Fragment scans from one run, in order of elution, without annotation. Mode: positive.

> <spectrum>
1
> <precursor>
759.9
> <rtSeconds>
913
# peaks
(298.4; 100)
(503.7; 73)
(502.8; 49)
(299.5; 49)
(300.5; 33)
(429.7; 32)
(428.8; 32)
(504.7; 29)
(358.4; 19)
(430.7; 18)
(359.4; 10)
(280.9; 9)
(282.1; 9)
(268.0; 9)
(741.6; 8)
(282.9; 7)
(360.6; 7)
(312.5; 6)
(354.6; 6)
(415.6; 5)
(266.7; 4)
(355.9; 4)
(759.7; 4)
//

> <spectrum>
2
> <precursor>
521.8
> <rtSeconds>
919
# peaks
(409.6; 100)
(395.5; 44)
(333.6; 11)
(297.4; 8)
(521.8; 6)
(351.4; 5)
//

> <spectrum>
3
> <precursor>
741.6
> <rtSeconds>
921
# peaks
(345.0; 100)
(538.7; 98)
(723.6; 86)
(592.8; 85)
(350.5; 72)
(442.7; 45)
(611.7; 25)
(497.1; 17)
//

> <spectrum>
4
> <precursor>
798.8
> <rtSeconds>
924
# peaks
(738.9; 100)
(798.7; 93)
(515.6; 45)
(781.5; 42)
(363.6; 21)
(577.0; 15)
(765.7; 7)
//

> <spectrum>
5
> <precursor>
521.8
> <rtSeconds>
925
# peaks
(409.6; 100)
(395.5; 73)
(351.3; 10)
(333.6; 10)
(297.4; 7)
(521.8; 5)
(394.3; 5)
//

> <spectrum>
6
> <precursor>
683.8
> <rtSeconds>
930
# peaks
(428.7; 100)
(358.4; 36)
(354.8; 12)
(683.7; 6)
//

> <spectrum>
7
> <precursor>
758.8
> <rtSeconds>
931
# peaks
(298.5; 100)
(502.8; 88)
(428.7; 53)
(358.6; 23)
(503.8; 20)
(280.9; 16)
(740.6; 13)
(429.8; 12)
(354.7; 11)
(299.5; 11)
(357.9; 7)
(284.6; 7)
(502.1; 5)
(297.7; 5)
(266.8; 5)
(345.5; 4)
//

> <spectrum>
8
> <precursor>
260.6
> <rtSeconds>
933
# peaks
(260.9; 100)
(242.6; 69)
(182.7; 21)
(245.6; 14)
(224.5; 13)
(227.8; 12)
(252.0; 12)
(230.6; 9)
(195.8; 8)
(135.8; 7)
(185.7; 7)
(243.5; 6)
(204.4; 6)
(216.8; 5)
(246.8; 5)
(184.8; 4)
(196.9; 4)
(202.5; 4)
(241.6; 3)
(143.8; 3)
(228.7; 3)
(249.6; 3)
//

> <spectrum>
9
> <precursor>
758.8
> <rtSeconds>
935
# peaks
(502.7; 100)
(298.4; 99)
(428.7; 48)
(280.9; 18)
(358.5; 18)
(299.6; 14)
(503.7; 13)
(354.8; 11)
(429.8; 6)
(282.5; 6)
(266.8; 6)
(740.6; 5)
(415.8; 5)
(357.7; 5)
(312.3; 4)
(265.0; 4)
//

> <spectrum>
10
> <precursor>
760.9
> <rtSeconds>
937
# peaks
(504.7; 100)
(298.5; 99)
(503.8; 59)
(430.7; 54)
(300.4; 49)
(299.5; 46)
(502.7; 40)
(505.8; 29)
(429.8; 28)
(428.8; 17)
(742.6; 16)
(359.4; 12)
(301.5; 11)
(281.9; 10)
(283.7; 10)
(280.8; 9)
(268.7; 9)
(358.7; 9)
(415.7; 9)
(361.6; 8)
(355.8; 8)
(759.2; 8)
(282.7; 7)
(354.8; 7)
(360.5; 7)
(344.3; 6)
(446.7; 6)
(294.8; 6)
(297.6; 6)
(285.2; 6)
(267.8; 5)
(761.1; 5)
(726.5; 5)
(356.7; 4)
//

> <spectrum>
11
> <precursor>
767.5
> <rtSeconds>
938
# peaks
(739.8; 100)
(720.3; 90)
(648.9; 75)
(672.3; 57)
(721.1; 48)
(707.1; 46)
(704.5; 44)
(539.1; 43)
(302.2; 41)
(490.6; 35)
(511.6; 35)
(398.5; 19)
(534.8; 19)
(623.1; 19)
(737.2; 16)
(621.9; 13)
(684.6; 12)
(546.0; 9)
(619.3; 7)
//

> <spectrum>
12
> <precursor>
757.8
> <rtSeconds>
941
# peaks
(298.4; 100)
(502.6; 39)
(428.8; 38)
(358.3; 16)
(280.8; 9)
(414.8; 9)
(654.6; 5)
(282.5; 5)
(324.9; 4)
//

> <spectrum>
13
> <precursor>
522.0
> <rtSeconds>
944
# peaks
(409.6; 100)
(395.5; 55)
(521.9; 13)
(350.6; 6)
(333.5; 5)
(297.5; 4)
//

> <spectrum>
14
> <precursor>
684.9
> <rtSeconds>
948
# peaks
(428.8; 100)
(429.8; 48)
(358.4; 18)
(354.8; 9)
(359.5; 8)
(355.7; 5)
(684.7; 5)
//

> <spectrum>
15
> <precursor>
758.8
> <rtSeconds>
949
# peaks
(502.7; 100)
(298.5; 97)
(428.7; 38)
(503.7; 19)
(299.5; 17)
(358.3; 14)
(354.8; 9)
(282.4; 9)
(297.8; 8)
(268.7; 8)
(280.8; 7)
(739.9; 7)
(740.7; 6)
(359.4; 5)
(429.6; 5)
(414.8; 5)
//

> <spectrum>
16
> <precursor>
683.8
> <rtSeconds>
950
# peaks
(428.8; 100)
(358.4; 26)
(354.7; 13)
(357.1; 5)
(267.0; 4)
//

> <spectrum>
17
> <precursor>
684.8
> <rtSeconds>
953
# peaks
(428.7; 100)
(429.8; 17)
(358.5; 15)
(354.8; 14)
(359.4; 9)
(666.5; 6)
(444.7; 5)
//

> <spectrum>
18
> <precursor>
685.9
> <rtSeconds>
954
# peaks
(429.8; 100)
(428.8; 71)
(430.8; 68)
(359.4; 20)
(354.8; 17)
(358.5; 16)
(355.8; 15)
(445.8; 9)
(360.6; 8)
(356.7; 6)
(685.8; 5)
(284.4; 4)
//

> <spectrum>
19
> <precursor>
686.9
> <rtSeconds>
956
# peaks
(430.8; 100)
(429.8; 50)
(428.8; 36)
(431.8; 28)
(358.5; 14)
(360.4; 13)
(686.8; 11)
(361.4; 11)
(359.5; 10)
(668.6; 7)
(354.8; 7)
(356.0; 6)
(356.8; 6)
//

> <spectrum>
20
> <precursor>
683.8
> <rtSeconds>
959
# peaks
(428.7; 100)
(358.6; 18)
(354.8; 11)
(683.7; 10)
(488.6; 6)
//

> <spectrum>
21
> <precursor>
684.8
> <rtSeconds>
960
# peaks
(428.7; 100)
(429.7; 26)
(358.5; 12)
(354.8; 12)
//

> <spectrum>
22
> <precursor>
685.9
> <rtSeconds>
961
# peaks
(429.8; 100)
(428.8; 69)
(430.8; 45)
(359.7; 23)
(358.4; 22)
(355.8; 11)
(360.6; 10)
(354.8; 9)
(667.7; 6)
(444.9; 6)
(356.7; 5)
(298.5; 4)
//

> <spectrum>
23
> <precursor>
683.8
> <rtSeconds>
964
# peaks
(428.7; 100)
(358.5; 34)
(354.7; 9)
(444.7; 7)
(284.7; 6)
(340.7; 4)
//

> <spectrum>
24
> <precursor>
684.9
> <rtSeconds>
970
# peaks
(428.8; 100)
(429.8; 38)
(358.4; 16)
(354.8; 11)
(359.6; 8)
//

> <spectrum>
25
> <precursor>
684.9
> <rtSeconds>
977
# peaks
(428.7; 100)
(429.8; 53)
(359.5; 16)
(358.4; 12)
(354.8; 10)
(666.5; 8)
(355.7; 5)
(446.0; 4)
//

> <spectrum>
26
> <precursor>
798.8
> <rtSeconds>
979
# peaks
(590.1; 100)
(515.8; 45)
(738.6; 39)
(651.2; 38)
(669.9; 36)
(689.8; 36)
(783.5; 36)
(490.9; 34)
(797.2; 32)
(784.4; 28)
(768.2; 25)
(769.1; 20)
(568.8; 20)
(766.9; 19)
(752.8; 14)
(737.7; 11)
(426.0; 10)
(708.1; 7)
//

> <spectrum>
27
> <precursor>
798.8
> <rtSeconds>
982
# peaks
(799.1; 100)
(590.9; 62)
(701.0; 57)
(575.2; 55)
(784.9; 44)
(722.0; 40)
(590.0; 34)
(796.0; 29)
(712.3; 26)
(426.0; 26)
(723.0; 18)
(523.8; 17)
(686.7; 14)
(267.8; 10)
(768.9; 7)
(738.5; 5)
//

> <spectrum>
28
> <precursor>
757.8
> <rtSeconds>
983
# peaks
(298.7; 100)
(298.0; 73)
(502.7; 54)
(428.8; 51)
(280.8; 23)
(358.3; 20)
(357.5; 14)
(282.4; 14)
(327.1; 12)
(757.5; 9)
(414.4; 8)
(266.8; 8)
(758.1; 8)
(238.1; 5)
(284.8; 5)
(756.1; 5)
(372.8; 5)
(415.2; 4)
//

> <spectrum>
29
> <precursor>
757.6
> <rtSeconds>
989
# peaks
(298.4; 100)
(428.8; 28)
(502.7; 23)
(358.5; 22)
(729.7; 8)
(344.5; 7)
(415.0; 6)
(266.7; 6)
(280.8; 5)
(282.7; 5)
(354.8; 4)
//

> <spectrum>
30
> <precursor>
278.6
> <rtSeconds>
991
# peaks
(204.3; 100)
(278.9; 70)
(166.5; 60)
(263.5; 50)
(260.4; 37)
(231.8; 32)
(148.7; 31)
(239.5; 25)
(249.3; 20)
(250.6; 17)
(203.5; 16)
(176.6; 15)
(261.0; 13)
(233.6; 11)
(248.4; 10)
(215.3; 8)
(247.5; 8)
(246.8; 7)
(220.7; 6)
(187.8; 5)
//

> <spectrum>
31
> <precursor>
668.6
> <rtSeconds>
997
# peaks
(603.5; 100)
(658.7; 66)
(621.7; 36)
(509.8; 17)
(444.6; 11)
(278.8; 8)
//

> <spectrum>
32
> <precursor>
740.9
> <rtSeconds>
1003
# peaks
(683.1; 100)
(596.4; 71)
(739.3; 54)
(581.1; 41)
(284.6; 25)
(624.8; 21)
(635.0; 19)
//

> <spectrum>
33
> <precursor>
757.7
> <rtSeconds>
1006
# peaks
(298.4; 100)
(502.7; 79)
(428.7; 51)
(414.5; 22)
(282.5; 21)
(358.2; 19)
(266.9; 13)
(297.6; 12)
(280.9; 7)
(518.3; 6)
(645.8; 6)
(354.7; 5)
(714.8; 5)
(683.8; 5)
(719.5; 4)
//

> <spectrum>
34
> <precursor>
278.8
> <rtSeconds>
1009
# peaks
(204.5; 100)
(166.6; 31)
(148.7; 24)
(260.7; 18)
(278.9; 17)
(243.2; 17)
(202.7; 5)
//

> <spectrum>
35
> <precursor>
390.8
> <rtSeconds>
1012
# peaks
(148.9; 100)
(278.6; 89)
(166.7; 47)
(260.4; 33)
(112.4; 5)
//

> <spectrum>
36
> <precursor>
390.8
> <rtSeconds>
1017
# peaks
(148.9; 100)
(278.6; 87)
(166.6; 53)
(260.4; 29)
(112.6; 5)
//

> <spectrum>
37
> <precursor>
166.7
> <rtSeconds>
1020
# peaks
(166.8; 100)
(148.7; 64)
(138.5; 12)
(149.6; 9)
(164.7; 7)
(104.9; 7)
(152.3; 7)
(122.6; 5)
(133.6; 5)
(78.9; 4)
(124.8; 4)
(106.8; 3)
(134.5; 3)
//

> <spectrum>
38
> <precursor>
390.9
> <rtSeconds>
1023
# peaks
(148.9; 100)
(278.6; 84)
(166.6; 44)
(260.4; 19)
//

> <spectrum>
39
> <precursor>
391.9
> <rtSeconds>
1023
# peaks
(278.6; 100)
(148.9; 74)
(260.3; 54)
(166.6; 31)
(259.0; 4)
//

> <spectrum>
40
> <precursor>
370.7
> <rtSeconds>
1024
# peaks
(354.8; 100)
(354.2; 14)
(371.0; 10)
(253.9; 10)
(177.7; 9)
(285.9; 7)
(258.6; 7)
(284.8; 7)
(217.0; 6)
(315.2; 6)
(356.6; 5)
(323.7; 5)
(238.6; 5)
//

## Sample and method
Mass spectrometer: LCQ Advantage
Preparation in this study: Culture extracts fractionated into seven fractions (A-G), each run in triplicate; LC-MS/MS on an LCQ Advantage ion trap.
Treatment: untreated
Run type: medium control
Dataset: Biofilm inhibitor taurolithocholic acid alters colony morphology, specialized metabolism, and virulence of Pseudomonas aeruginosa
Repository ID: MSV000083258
